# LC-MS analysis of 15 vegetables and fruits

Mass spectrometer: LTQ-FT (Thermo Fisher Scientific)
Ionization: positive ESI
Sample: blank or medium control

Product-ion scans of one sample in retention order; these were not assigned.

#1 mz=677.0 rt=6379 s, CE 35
strong (>30%): 414.4 596.5 597.3 603.8 613.4 614.5 632.9 637.2 659.0 661.9 664.8 669.2
medium (5-30%): 283.3 369.4 501.5 563.0 586.8 604.8 611.6 630.8 634.5 641.9 648.6 653.6 656.1 660.7

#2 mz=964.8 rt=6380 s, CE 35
strong (>30%): 742.6 884.4 918.2 941.7
medium (5-30%): 846.3 921.2 946.4

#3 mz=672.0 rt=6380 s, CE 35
strong (>30%): 565.3 591.7 616.2 628.7 631.7 641.5 646.0 653.4 662.5
medium (5-30%): 277.6 295.4 373.4 384.1 493.8 536.9 540.4 549.4 574.1 600.1 609.6 610.9 613.0 627.3 627.9 638.8 647.1 651.9 654.1

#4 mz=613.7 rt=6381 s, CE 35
strong (>30%): 568.9 572.6 590.1 595.3 596.3 607.2 613.7
medium (5-30%): 411.2 435.8 442.1 455.8 475.3 488.3 492.5 509.0 513.3 523.6 533.7 534.7 542.1 543.5 551.9 558.0 567.5 569.7 582.0 598.2 599.1

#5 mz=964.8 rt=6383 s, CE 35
strong (>30%): 796.5 921.7 927.6

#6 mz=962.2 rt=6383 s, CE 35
strong (>30%): 831.9
medium (5-30%): 881.7 882.5 887.0 919.6

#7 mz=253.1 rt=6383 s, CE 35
strong (>30%): 234.8
medium (5-30%): 150.9 172.9 208.8 209.8 210.9 211.8 222.7 225.0 236.1 243.8
weak (<5%): 151.9 207.2 238.1

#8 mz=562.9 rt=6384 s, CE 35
strong (>30%): 482.8 503.1 538.0 544.7 545.4
medium (5-30%): 265.0 303.3 432.9 445.1 457.9 483.8 491.0 501.5 516.4 517.5 518.7 520.0 521.7 527.4 534.1 539.8 554.6 562.8

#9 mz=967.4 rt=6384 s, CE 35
strong (>30%): 936.0 949.1 955.3
medium (5-30%): 887.0

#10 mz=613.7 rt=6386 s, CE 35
strong (>30%): 457.4 485.7 544.1 564.9 569.4 570.6 582.8 601.0 604.3 613.4
medium (5-30%): 307.3 461.0 479.1 480.2 484.4 516.5 521.3 533.6 554.1 556.8 568.6 572.9 583.9 586.5 594.7 598.8 603.3 604.9

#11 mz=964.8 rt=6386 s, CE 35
strong (>30%): 560.3 668.4 822.7 891.6 893.3

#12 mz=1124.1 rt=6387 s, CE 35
strong (>30%): 1043.1 1044.2
